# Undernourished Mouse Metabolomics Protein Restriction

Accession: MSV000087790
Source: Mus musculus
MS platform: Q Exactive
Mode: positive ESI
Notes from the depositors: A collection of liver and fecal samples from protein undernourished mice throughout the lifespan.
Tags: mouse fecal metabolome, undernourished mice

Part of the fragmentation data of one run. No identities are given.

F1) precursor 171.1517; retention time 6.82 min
strong (>30%): 72.0454 171.1515 89.0722
medium (5-30%): 83.0866 55.0552 100.1133
weak (<5%): 105.0810 59.0836

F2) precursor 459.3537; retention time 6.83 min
strong (>30%): 165.0933 119.0872
medium (5-30%): 135.0821 107.0870 81.0711 109.1029 137.0980 93.0710 203.1091 95.0869 205.1255 55.0553 67.0552 69.0710 149.0977 83.0502
weak (<5%): 69.0346 91.0554 149.1350 123.1187 191.1094 441.3418 179.0726 135.1185 217.1236 415.2206 397.0294 366.2019 60.0141 62.9283 77.0396 122.9981 83.9423 197.9388 83.0867 56.9277

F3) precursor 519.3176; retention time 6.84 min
strong (>30%): 264.2719
medium (5-30%): 82.0662 252.2722 471.2934 282.2826 67.0552 56.0506 95.0868 81.0710 93.0711 184.0090 132.0135 501.3063 79.0553 202.0198 109.1024 69.0708
weak (<5%): 237.0577 121.1027 55.0553 83.0868 96.0821 57.0708 71.0866 107.0869 390.1192 70.0662 97.1025 135.1185 222.9351 292.2484 91.0555 85.0244 93.9106

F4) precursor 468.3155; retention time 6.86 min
strong (>30%): 104.1084 184.0759 86.0976
medium (5-30%): 468.3152 125.0017 60.0818 450.3027
weak (<5%): 71.0740 57.0709 71.0865 98.9855 81.0710 285.2466 411.9649 95.0868 287.0085 358.9715 296.0175

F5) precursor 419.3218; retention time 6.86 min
strong (>30%): 71.0865 149.0255 85.1024 57.0710
medium (5-30%): 127.1500
weak (<5%): 371.7919

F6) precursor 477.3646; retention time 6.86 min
strong (>30%): 165.0934
medium (5-30%): 81.0711 95.0868 109.1029 205.1254 69.0709 67.0552 93.0711 441.3426 99.0821 191.1077 105.0715 173.0978
weak (<5%): 137.0985 177.0930 135.1182 107.0875 79.0553 247.2143 51.9800 75.9100

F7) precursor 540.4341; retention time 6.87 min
strong (>30%): 165.0933
medium (5-30%): 441.3418 81.0709 205.1252 95.0868 109.1028 423.3318 69.0709 93.0712 203.1096 149.0980 137.0980 99.0816 107.0870 385.2774 177.0935 121.1027 135.1188 123.1182 191.1092
weak (<5%): 105.0714 217.1255 149.1347 317.2147 67.0552 83.0865 131.0872 147.1188 133.1031 459.3540 171.0921 137.1346 289.2548 453.2174 79.0552 391.0971

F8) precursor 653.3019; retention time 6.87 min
strong (>30%): 130.0517 84.0455
medium (5-30%): 56.0505 91.0555
weak (<5%): 650.2838 105.0709 93.0714 81.0708 67.0555 119.0872 75.9154 81.0647 91.9767 139.0631

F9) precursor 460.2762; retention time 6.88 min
strong (>30%): 119.0872
medium (5-30%): 135.0823 107.0870
weak (<5%): 165.0933 69.0347 415.2172 281.1422 91.0554 133.0667 111.0459 129.0565 81.0710 147.0670 83.0502 109.1025 85.0296 166.0969 57.0344 105.0710

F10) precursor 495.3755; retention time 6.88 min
strong (>30%): 165.0932 81.0710
medium (5-30%): 95.0868 205.1251 109.1026 93.0711 69.0710 123.1185 441.3420 137.1344 107.0871 99.0816 137.0979 121.1027 149.0979 79.0553 135.1188 191.1089 203.1097 67.0552 155.1449 55.0553 385.2790
weak (<5%): 119.0870 423.3307 177.0924 105.0711 231.1405 149.1348 127.1133 217.1252 135.0824 139.1136 111.1184 287.2055 71.0502

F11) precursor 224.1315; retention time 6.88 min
strong (>30%): 224.1311 93.0712 165.0569 113.9653
medium (5-30%): 79.0553 121.0665 91.0555 58.0661 141.9604 159.9709 119.0508 60.0819 56.9432 97.9701 155.9770 95.0504 72.9381
weak (<5%): 200.9755 137.9660 96.9388 131.9763 77.0395 114.9497 105.0459 177.9588 103.0560 156.9849 102.9494 93.0248 160.0002 160.1017 73.0657 132.1469 74.9535

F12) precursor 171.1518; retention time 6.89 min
strong (>30%): 72.0454 171.1515 89.0722
medium (5-30%): 83.0866 55.0553 100.1134
weak (<5%): 113.1089 66.0001 148.9467 128.9469

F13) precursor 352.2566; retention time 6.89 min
strong (>30%): 124.0081 334.2453 352.2561 105.9972
medium (5-30%): 81.0710 95.0868 67.0553 109.1027 55.0553 69.0708 83.0867 57.0709 70.0662 252.2719 97.1025 71.0866 123.1186
weak (<5%): 79.0554 85.1021 274.0952 58.0662 111.1184 93.0714 278.1847 56.0506 327.1446 179.0365 121.0302 137.1346 79.0670 69.1008

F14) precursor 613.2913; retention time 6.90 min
strong (>30%): 462.2735 126.0237 480.2837 209.1354 498.2939
medium (5-30%): 337.2566 159.1189 95.0869 516.3085 81.0709 199.1514 145.1034 105.0714 157.1031 208.0664 171.1190 227.1466 319.2456 107.0871 213.1672 185.1355 93.0712 143.0873 133.1028 131.0871 119.0872 183.1192 108.0129 227.1828 147.1189 91.0555 55.0552 211.1508 79.0554 109.1027 225.1664

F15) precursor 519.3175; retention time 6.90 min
strong (>30%): 264.2721
medium (5-30%): 252.2716 82.0663 471.2946 282.2820 56.0505 67.0552 95.0870 81.0710 202.0194 79.0552 69.0709 93.0711
weak (<5%): 483.2939 184.0084 96.0821 501.3079 107.0872 132.0135 138.0031 55.0553 57.0709 174.0241 83.0867 237.0585 121.1031 109.1025 509.4481 104.1082 135.1187 86.0975 70.0663 243.1854 87.0365 140.1644 64.9400

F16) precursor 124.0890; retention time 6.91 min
strong (>30%): 124.0887
medium (5-30%): 83.0616 96.0458
weak (<5%): 107.0621 81.0459 80.0504 112.0404

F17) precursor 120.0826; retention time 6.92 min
strong (>30%): 120.0825 103.0557
medium (5-30%): 93.0713
weak (<5%): 91.0556 70.9928

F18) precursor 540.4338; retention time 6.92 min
strong (>30%): 165.0934 441.3412
medium (5-30%): 81.0709 95.0868 205.1252 423.3321 69.0709 109.1027 179.0733 149.0985 93.0710 121.1027 99.0821 123.1180 67.0554 191.1090 149.1348 107.0867 459.3539
weak (<5%): 385.2776 217.1270 159.1191 105.0709 177.8404 137.0990 147.1188 177.0934 135.1194 226.0692 188.8976 351.0475 98.8750 102.9433

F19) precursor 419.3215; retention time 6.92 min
strong (>30%): 71.0865 149.0256 85.1024 57.0710
medium (5-30%): 121.0296 303.8724 331.3245
weak (<5%): 132.9855 183.1934 286.0277 127.1505 105.0907 63.0357 62.9229

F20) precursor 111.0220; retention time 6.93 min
strong (>30%): 88.0055 70.0662 97.0108
medium (5-30%): 83.0615 96.0696 94.0667 57.9358 93.0463 79.0002
weak (<5%): 55.0552

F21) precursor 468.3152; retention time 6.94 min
strong (>30%): 184.0759 104.1085 86.0976
medium (5-30%): 468.3156 125.0014 60.0817 450.3048 57.0709 270.1384 135.1187 153.8795

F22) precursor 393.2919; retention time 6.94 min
strong (>30%): 376.2645 179.0361
medium (5-30%): 57.0710 299.0957 302.1920 107.0509 209.1310 167.0361 287.0956 197.0466
weak (<5%): 334.2438 299.1434 126.0569 115.0264 54.0107

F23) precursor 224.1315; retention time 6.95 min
strong (>30%): 224.1312 93.0712 165.0569 113.9654
medium (5-30%): 121.0665 79.0554 141.9607 91.0554 159.9715 58.0662 60.0818 56.9433 97.9702 155.9770 119.0507 200.9753 95.0504
weak (<5%): 131.9761 72.9381 77.0395 156.9845 96.9390 114.9501 103.0559 137.9653 177.9587 102.9498 105.0462 53.0396 155.9660

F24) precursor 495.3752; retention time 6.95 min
strong (>30%): 165.0934
medium (5-30%): 81.0710 109.1028 95.0869 205.1252 441.3410 107.0870 385.2791 69.0708 67.0552 203.1100 93.0712 135.1185 119.0872 99.0818 79.0553
weak (<5%): 177.0932 137.0983 149.0989 191.1100 105.0713 123.1182 121.1032 149.1340 184.0759 189.0926 137.1346 55.0553 188.0703 164.0442 86.0973 91.0557 58.8908

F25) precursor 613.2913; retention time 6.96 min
strong (>30%): 462.2736 126.0237 480.2835
medium (5-30%): 498.2953 209.1357 337.2555 319.2454 516.3060 107.0872 119.0873 199.1510 227.1472 157.1031 145.1034 159.1180 133.1032 81.0711 183.1194 208.0666 95.0870 105.0713 213.1672 143.0874 147.1187 131.0872 185.1348 93.0712 227.1812 171.1185 121.1031 108.0127 225.1673 187.1505 462.2075 67.0553
weak (<5%): 161.1348

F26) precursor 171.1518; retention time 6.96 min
strong (>30%): 72.0454 89.0721 171.1515
medium (5-30%): 83.0867 55.0553 100.1132
weak (<5%): 154.1360 142.1491 106.9343 128.8370 95.0992 142.1123 58.9458

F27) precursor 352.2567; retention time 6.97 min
strong (>30%): 334.2450 124.0081 352.2558 105.9975
medium (5-30%): 95.0869 81.0711 69.0709 55.0552 67.0552 109.1027 252.2721 83.0868 57.0708 56.0506 121.0301 151.0416 292.8221 71.0865 57.0582 58.8926

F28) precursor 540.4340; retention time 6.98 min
strong (>30%): 165.0934
medium (5-30%): 81.0712 441.3414 179.0727 205.1255 109.1029 95.0870 69.0710 107.0868 385.2787 149.0985 163.1152 55.0552 137.0981 67.0552
weak (<5%): 219.1418 203.1096 287.2354 93.0715 139.9122 182.9167 423.3274 217.1258 202.0621 119.0870 148.8360 97.1026 83.0867 149.1348 138.1635 57.0554

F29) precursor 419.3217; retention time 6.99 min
strong (>30%): 71.0866 149.0255 57.0709 85.1024
medium (5-30%): 127.1499 333.1356
weak (<5%): 390.7378 160.9792

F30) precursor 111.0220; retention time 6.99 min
strong (>30%): 88.0054 97.0109 70.0662
medium (5-30%): 83.0613 94.0664 87.0050
weak (<5%): 93.0463 78.9999 93.0525

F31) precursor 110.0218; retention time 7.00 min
strong (>30%): 87.0053 77.9998
medium (5-30%): 69.0457
weak (<5%): 96.0107 68.0506 72.9381 83.0613 74.9986 88.0061 67.0299 54.0353 51.0585

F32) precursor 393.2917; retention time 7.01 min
strong (>30%): 376.2640
medium (5-30%): 57.0709 179.0366 299.0961 302.1902 107.0508
weak (<5%): 287.0953 218.1328 209.1309 149.0258 167.0365 315.1082 126.0565 113.8608 174.0184

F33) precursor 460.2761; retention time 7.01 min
strong (>30%): 119.0873
medium (5-30%): 135.0823 107.0871
weak (<5%): 415.2166 91.0556 69.0344 165.0934 130.0518 281.1425 133.0667 129.0564 85.0296 79.0554 84.0456 83.0503 105.0714 67.0552 95.0868 81.0346 111.0455 147.0672 117.0715

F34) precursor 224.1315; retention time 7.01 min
strong (>30%): 224.1312 93.0712 113.9653 165.0570
medium (5-30%): 79.0553 121.0665 91.0555 141.9603 159.9715 58.0662 97.9701 155.9771 119.0506 60.0818 56.9432 131.9761 200.9757 95.0504 77.0396 72.9381
weak (<5%): 105.0461 137.9661 103.0553 177.9593 156.9855 114.9498 159.9493 174.9960 96.9385 73.0655 102.9492 84.9389 80.9823 75.9137

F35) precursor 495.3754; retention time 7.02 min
strong (>30%): 165.0934
medium (5-30%): 81.0710 385.2796 95.0869 205.1243 109.1029 69.0710 107.0871 137.0979 179.0732 93.0711 104.1082 149.0981 123.1184 184.0761 203.1096 67.0552 149.1353
weak (<5%): 177.0939 121.1027 55.0552 105.0713 441.3398 423.3331 191.1089 79.0551 86.0974 133.1033 187.1140 429.9014 125.0009 60.0817 314.3689 137.1342 178.0119 55.0189

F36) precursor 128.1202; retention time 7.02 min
strong (>30%): 111.0933 70.0661
medium (5-30%): 85.0772 82.0662 128.1200 58.0661 86.0612
weak (<5%): 59.0614 100.0771 68.0504 96.0695 100.0883 55.0553 87.0927 83.0615

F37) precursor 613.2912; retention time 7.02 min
strong (>30%): 462.2737 126.0237 480.2847 498.2957
medium (5-30%): 337.2566 209.1354 319.2468 159.1194 105.0713 213.1661 199.1509 227.1472 208.0676 81.0711 95.0867 516.3043 157.1032 185.1351 119.0872 93.0712 107.0871 133.1030 145.1030 227.1828 131.0871 171.1188 183.1194 225.1668 91.0556 533.3380 161.1344 143.0878 79.0552 121.1031 109.1028 108.0127

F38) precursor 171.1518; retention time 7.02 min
strong (>30%): 72.0454 171.1515 89.0722 83.0866
medium (5-30%): 55.0553 100.1135 113.1090
weak (<5%): 74.0248 111.9251 120.9172 80.0327

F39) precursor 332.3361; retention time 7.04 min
strong (>30%): 91.0555 332.3354 58.0662
medium (5-30%): 240.2715 203.1302 259.1937 121.1030 139.1136 81.0710 69.0709 93.0711
weak (<5%): 97.0662 55.0552 97.1020 185.1174 119.0871 148.9523 131.8417 57.0708 65.0397 74.0170 123.1585

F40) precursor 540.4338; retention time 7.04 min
strong (>30%): 165.0935
medium (5-30%): 205.1251 81.0710 385.2790 441.3429 179.0728 95.0868 107.0870 121.1029 109.1027 69.0709 93.0710 203.1095 67.0551 123.1190 423.3310 137.1349 83.0865 191.1091 459.3502 135.1181
weak (<5%): 137.0986 177.0934 119.0873 217.1249 55.0553 112.8569 149.0981 99.0819
